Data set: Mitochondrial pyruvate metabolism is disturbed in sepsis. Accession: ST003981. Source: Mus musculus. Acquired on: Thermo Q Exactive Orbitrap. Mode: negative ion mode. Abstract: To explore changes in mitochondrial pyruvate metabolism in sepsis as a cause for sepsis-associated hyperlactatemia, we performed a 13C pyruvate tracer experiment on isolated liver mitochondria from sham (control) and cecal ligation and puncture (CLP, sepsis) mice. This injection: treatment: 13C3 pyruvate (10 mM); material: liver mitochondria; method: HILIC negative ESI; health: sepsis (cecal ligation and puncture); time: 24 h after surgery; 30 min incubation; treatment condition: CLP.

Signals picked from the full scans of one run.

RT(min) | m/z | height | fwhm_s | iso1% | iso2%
28.56 | 221.154 | 1.8e6 | 13 | - | -
28.56 | 302.232 | 1.2e6 | 16 | - | -
28.56 | 423.285 | 1.1e6 | 17 | 28 | -
28.56 | 363.263 | 1.1e6 | 14 | - | -
28.58 | 233.154 | 3.6e6 | 15 | 18 | -
28.58 | 451.317 | 7.4e5 | 36 | - | -
28.60 | 346.200 | 2.5e6 | 16 | - | -
28.62 | 411.285 | 2.1e6 | 64 | 27 | -
28.62 | 477.333 | 1.8e6 | 16 | 27 | -
28.62 | 279.195 | 9.4e5 | 11 | - | -
28.62 | 309.253 | 8.1e5 | 20 | - | -
28.63 | 350.232 | 1.9e6 | 17 | 25 | -
28.63 | 311.221 | 1.2e6 | 13 | - | -
28.63 | 322.237 | 8.5e5 | 48 | - | -
28.63 | 349.284 | 6.3e5 | 22 | - | -
28.65 | 347.204 | 5.7e5 | 14 | - | -
28.67 | 266.147 | 1.1e6 | 11 | - | -
28.67 | 96.959 | 6.0e5 | 10 | - | -
28.68 | 347.149 | 7.8e5 | 11 | - | -
28.69 | 354.263 | 1.6e6 | 23 | 24 | -
28.69 | 429.332 | 5.6e5 | 14 | - | -
28.70 | 401.301 | 5.8e5 | 17 | - | -
28.73 | 197.154 | 5.1e6 | 16 | - | -
28.73 | 299.233 | 2.8e6 | 16 | 16 | -
28.73 | 423.321 | 8.6e5 | 44 | - | -
28.74 | 429.296 | 1.4e6 | 20 | - | -
28.74 | 96.960 | 7.5e5 | 13 | - | -
28.74 | 295.238 | 6.4e5 | 16 | - | -
28.75 | 415.316 | 1.1e6 | 30 | - | -
28.76 | 265.140 | 8.9e5 | 12 | - | -
28.77 | 398.290 | 1.2e6 | 46 | 23 | -
28.77 | 379.258 | 6.7e5 | 44 | - | -
28.77 | 265.141 | 5.2e5 | 6 | - | -
28.78 | 198.158 | 6.6e5 | 14 | - | -
28.78 | 419.254 | 6.1e5 | 14 | - | -
28.78 | 262.180 | 1.2e6 | 14 | - | -
28.80 | 357.274 | 1.3e6 | 18 | 25 | -
28.80 | 317.211 | 6.8e5 | 13 | - | -
28.80 | 338.268 | 6.4e5 | 60 | - | -
28.81 | 436.317 | 1.5e6 | 14 | - | -
28.81 | 444.307 | 9.6e5 | 20 | - | -
28.81 | 254.248 | 6.1e5 | 10 | - | -
28.82 | 267.196 | 5.6e6 | 12 | - | -
28.82 | 352.247 | 2.7e6 | 25 | 21 | -
28.82 | 384.274 | 9.3e5 | 30 | - | -
28.83 | 399.285 | 2.7e6 | 16 | 23 | -
28.83 | 384.285 | 6.5e5 | 22 | - | -
28.85 | 247.170 | 6.3e5 | 17 | - | -
28.86 | 291.195 | 7.3e5 | 12 | - | -
28.87 | 393.347 | 6.8e6 | 18 | 27 | -
28.89 | 453.369 | 8.3e6 | 18 | 28 | 4
28.89 | 429.324 | 1.3e6 | 16 | - | -
28.89 | 370.258 | 1.2e6 | 16 | - | -
28.90 | 297.151 | 1.4e7 | 13 | 17 | 5
28.90 | 268.199 | 8.9e5 | 13 | - | -
28.95 | 130.944 | 1.4e7 | 7 | - | -
28.95 | 243.196 | 2.7e6 | 13 | 18 | -
28.98 | 392.242 | 8.8e5 | 14 | 25 | -
29.00 | 271.227 | 3.3e6 | 17 | 18 | -
29.00 | 332.221 | 7.2e5 | 29 | - | -
29.02 | 494.294 | 9.0e5 | 12 | 32 | -
29.03 | 466.365 | 5.3e5 | 13 | - | -
29.04 | 437.337 | 1.3e6 | 14 | 31 | -
29.05 | 295.226 | 5.6e6 | 13 | 19 | -
29.05 | 359.253 | 9.4e5 | 20 | - | -
29.07 | 199.170 | 6.4e6 | 14 | 14 | -
29.08 | 221.154 | 1.4e6 | 13 | 15 | -
29.08 | 475.317 | 6.3e5 | 16 | - | -
29.09 | 336.253 | 1.2e6 | 54 | - | -
29.09 | 435.285 | 1.1e6 | 28 | - | -
29.09 | 311.269 | 1.0e6 | 18 | 21 | -
29.09 | 346.258 | 9.6e5 | 26 | - | -
29.09 | 347.232 | 5.7e5 | 21 | - | -
29.09 | 466.336 | 5.4e5 | 14 | - | -
29.10 | 130.944 | 1.4e7 | 7 | - | -
29.13 | 433.306 | 1.8e6 | 14 | 30 | -
29.13 | 453.296 | 5.7e5 | 19 | - | -
29.13 | 400.305 | 5.5e5 | 30 | - | -
29.14 | 441.296 | 1.6e6 | 17 | - | -
29.14 | 340.247 | 1.0e6 | 16 | 22 | -
29.14 | 578.490 | 5.8e5 | 81 | - | -
29.15 | 401.256 | 1.2e6 | 16 | - | -
29.15 | 258.206 | 5.3e5 | 14 | - | -
29.16 | 425.301 | 8.9e6 | 14 | 25 | -
29.16 | 465.333 | 1.7e6 | 15 | - | -
29.17 | 234.113 | 8.6e5 | 14 | - | -
29.17 | 367.295 | 5.9e5 | 29 | - | -
29.18 | 311.179 | 5.5e5 | 12 | - | -
29.19 | 279.162 | 7.7e5 | 11 | - | -
29.22 | 328.247 | 5.3e6 | 14 | 20 | -
29.22 | 268.227 | 1.7e6 | 14 | 20 | -
29.22 | 330.227 | 1.5e6 | 19 | 26 | -
29.22 | 278.223 | 8.2e5 | 13 | - | -
29.23 | 284.222 | 4.7e6 | 16 | 17 | -
29.24 | 247.169 | 1.0e6 | 20 | - | -
29.24 | 505.256 | 9.3e5 | 13 | 31 | -
29.25 | 371.290 | 8.0e6 | 12 | - | -
29.25 | 488.349 | 6.1e5 | 13 | - | -
29.25 | 225.176 | 5.2e5 | 3 | - | -
29.26 | 130.944 | 1.6e7 | 6 | - | -
29.26 | 343.226 | 1.8e6 | 12 | 22 | -
29.26 | 313.237 | 7.8e5 | 12 | - | -
29.26 | 403.236 | 5.8e5 | 16 | - | -
29.27 | 252.160 | 1.9e6 | 14 | - | -
29.27 | 385.305 | 1.1e6 | 23 | - | -
29.28 | 427.280 | 3.1e6 | 15 | 24 | -
29.28 | 372.293 | 1.7e6 | 12 | - | -
29.29 | 334.237 | 1.8e6 | 15 | - | -
29.29 | 305.172 | 7.1e5 | 12 | - | -
29.30 | 312.170 | 4.9e6 | 5 | - | -
29.30 | 423.285 | 1.1e6 | 17 | 26 | -
29.32 | 412.269 | 1.3e6 | 15 | 26 | -
29.32 | 447.322 | 7.3e5 | 14 | - | -
29.33 | 365.279 | 2.1e6 | 36 | 25 | -
29.38 | 355.203 | 1.1e6 | 13 | 35 | -
29.39 | 293.211 | 4.1e6 | 12 | - | -
29.40 | 270.206 | 1.3e6 | 19 | - | -
29.40 | 481.256 | 1.2e6 | 13 | - | -
29.41 | 441.332 | 6.7e5 | 16 | - | -
29.42 | 386.289 | 3.8e6 | 14 | 26 | -
29.43 | 294.214 | 7.2e5 | 13 | - | -
29.44 | 199.170 | 1.1e7 | 13 | - | -
29.44 | 269.211 | 9.2e6 | 13 | 17 | -
29.44 | 211.170 | 5.3e5 | 18 | - | -
29.45 | 369.274 | 4.2e6 | 28 | 22 | -
29.45 | 469.328 | 6.0e5 | 24 | - | -
29.46 | 429.248 | 5.8e5 | 11 | - | -
29.47 | 399.231 | 5.5e5 | 11 | - | -
29.47 | 491.348 | 5.4e5 | 48 | - | -
29.47 | 297.242 | 3.8e6 | 16 | 19 | -
29.48 | 250.144 | 5.2e6 | 13 | 16 | -
29.51 | 357.274 | 3.9e6 | 13 | - | -
29.51 | 341.126 | 1.9e6 | 43 | - | -
29.52 | 200.173 | 1.4e6 | 13 | - | -
29.52 | 414.332 | 6.3e5 | 13 | - | -
29.52 | 345.241 | 5.6e5 | 11 | - | -
29.53 | 401.337 | 7.1e5 | 25 | - | -
29.53 | 451.353 | 6.7e5 | 26 | - | -
29.54 | 595.289 | 5.4e6 | 11 | 30 | 6
29.54 | 337.284 | 1.6e6 | 15 | - | -
29.54 | 211.153 | 1.1e6 | 14 | - | -
29.55 | 485.278 | 1.1e7 | 11 | 26 | 5
29.55 | 213.186 | 2.3e6 | 16 | 15 | -
29.55 | 449.301 | 1.9e6 | 13 | 28 | -
29.55 | 366.263 | 8.4e5 | 20 | - | -
29.55 | 358.277 | 8.0e5 | 13 | - | -
29.55 | 643.288 | 7.4e5 | 11 | 36 | -
29.57 | 536.407 | 6.4e5 | 29 | - | -
29.58 | 359.253 | 6.9e5 | 15 | - | -
29.59 | 520.268 | 7.4e5 | 17 | - | -
29.60 | 529.305 | 5.2e6 | 11 | 24 | 6
29.60 | 568.268 | 4.1e6 | 13 | - | -
29.60 | 544.268 | 3.2e6 | 13 | - | -
29.60 | 237.185 | 2.3e6 | 12 | 19 | -
29.60 | 257.211 | 5.9e5 | 14 | - | -
29.61 | 320.305 | 1.2e6 | 16 | 23 | -
29.61 | 322.245 | 5.8e5 | 11 | - | -
29.62 | 295.201 | 1.6e6 | 21 | 17 | -
29.64 | 321.242 | 2.1e6 | 12 | - | -
29.64 | 430.328 | 1.0e6 | 35 | 25 | -
29.65 | 531.272 | 2.5e6 | 13 | 27 | -
29.65 | 324.253 | 1.1e6 | 13 | - | -
29.65 | 545.271 | 9.4e5 | 13 | - | -
29.66 | 555.273 | 9.5e6 | 12 | 31 | 6
29.66 | 573.331 | 3.0e6 | 10 | 29 | -
29.66 | 352.247 | 1.5e6 | 14 | 27 | -
29.66 | 569.272 | 1.2e6 | 14 | - | -
29.66 | 479.385 | 6.4e5 | 17 | - | -
29.67 | 421.306 | 1.0e6 | 24 | - | -
29.68 | 272.222 | 2.9e6 | 12 | 16 | -
29.68 | 617.357 | 1.3e6 | 10 | 30 | -
29.68 | 168.176 | 6.8e5 | 13 | - | -
29.69 | 432.220 | 9.9e6 | 11 | 24 | 4
29.69 | 455.264 | 3.0e6 | 11 | 27 | -
29.69 | 362.253 | 2.1e6 | 18 | 21 | -
29.69 | 340.247 | 1.6e6 | 13 | - | -
29.69 | 479.264 | 2.4e6 | 11 | 29 | -
29.69 | 503.264 | 2.2e6 | 11 | - | -
29.69 | 262.180 | 7.5e5 | 17 | - | -
29.70 | 205.159 | 5.4e6 | 13 | 15 | -
29.70 | 386.235 | 5.5e5 | 10 | - | -
29.71 | 326.186 | 4.7e6 | 13 | - | -
29.71 | 439.317 | 1.1e6 | 37 | 27 | -
29.71 | 165.041 | 6.4e5 | 11 | - | -
29.72 | 379.295 | 8.6e5 | 15 | - | -
29.72 | 661.383 | 7.8e5 | 10 | 33 | -
29.73 | 331.203 | 5.9e5 | 11 | - | -
29.74 | 453.285 | 8.9e5 | 11 | - | -
29.76 | 327.178 | 1.1e6 | 13 | - | -
29.78 | 99.009 | 6.8e5 | 3 | - | -
29.78 | 360.227 | 6.0e5 | 13 | - | -
29.79 | 414.285 | 7.9e5 | 19 | - | -
29.79 | 504.268 | 7.1e5 | 10 | - | -
29.80 | 413.301 | 1.3e7 | 13 | 23 | -
29.80 | 139.076 | 2.1e6 | 14 | - | -
29.80 | 453.332 | 1.9e6 | 14 | 25 | -
29.80 | 434.236 | 1.1e6 | 13 | 29 | -
29.81 | 100.934 | 1.1e7 | 111 | - | -
29.81 | 192.139 | 5.4e5 | 32 | - | -
29.82 | 389.256 | 1.7e6 | 13 | - | -
